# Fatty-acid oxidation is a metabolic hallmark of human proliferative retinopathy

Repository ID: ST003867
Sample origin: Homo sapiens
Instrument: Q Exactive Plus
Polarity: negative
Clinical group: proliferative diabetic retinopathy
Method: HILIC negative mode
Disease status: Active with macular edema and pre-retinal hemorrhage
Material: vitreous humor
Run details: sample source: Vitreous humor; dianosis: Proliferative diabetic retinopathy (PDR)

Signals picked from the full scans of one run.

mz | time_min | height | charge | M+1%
416.053 | 3.13 | 7.1e5 | - | -
119.017 | 3.13 | 4.6e5 | - | -
212.064 | 3.13 | 4.5e5 | - | -
224.057 | 3.13 | 4.2e5 | - | -
537.343 | 3.13 | 3.1e5 | - | -
70.340 | 3.13 | 1.6e5 | - | -
334.050 | 3.13 | 9.1e5 | - | -
236.093 | 3.13 | 6.1e5 | - | -
498.056 | 3.13 | 6.0e5 | - | -
337.236 | 3.13 | 5.0e5 | - | -
662.064 | 3.13 | 2.4e5 | - | -
212.090 | 3.13 | 1.5e5 | - | -
172.991 | 3.14 | 1.1e6 | - | -
278.154 | 3.14 | 1.7e5 | - | -
256.236 | 3.14 | 5.6e5 | - | -
174.920 | 3.14 | 2.4e5 | - | -
285.047 | 3.14 | 1.6e5 | - | -
486.315 | 3.15 | 2.0e5 | - | -
501.242 | 3.15 | 1.9e5 | - | -
481.318 | 3.15 | 1.8e5 | - | -
419.239 | 3.15 | 1.9e5 | - | -
455.014 | 3.16 | 1.0e6 | - | -
141.028 | 3.16 | 6.0e5 | - | -
346.019 | 3.16 | 4.7e5 | - | -
100.934 | 3.16 | 3.0e5 | - | -
605.041 | 3.16 | 2.9e5 | - | -
339.050 | 3.16 | 2.1e5 | - | -
130.087 | 3.16 | 2.4e5 | - | -
257.176 | 3.18 | 2.1e5 | - | -
374.015 | 3.18 | 2.0e5 | - | -
142.023 | 3.18 | 6.5e5 | - | -
143.024 | 3.18 | 4.3e5 | - | -
635.043 | 3.18 | 3.9e5 | - | -
293.176 | 3.18 | 2.4e5 | - | -
82.003 | 3.19 | 2.4e5 | - | -
142.026 | 3.19 | 2.2e5 | - | -
485.025 | 3.19 | 1.8e5 | - | -
212.085 | 3.20 | 4.4e5 | - | -
305.041 | 3.20 | 4.3e5 | - | -
227.202 | 3.20 | 2.4e5 | - | -
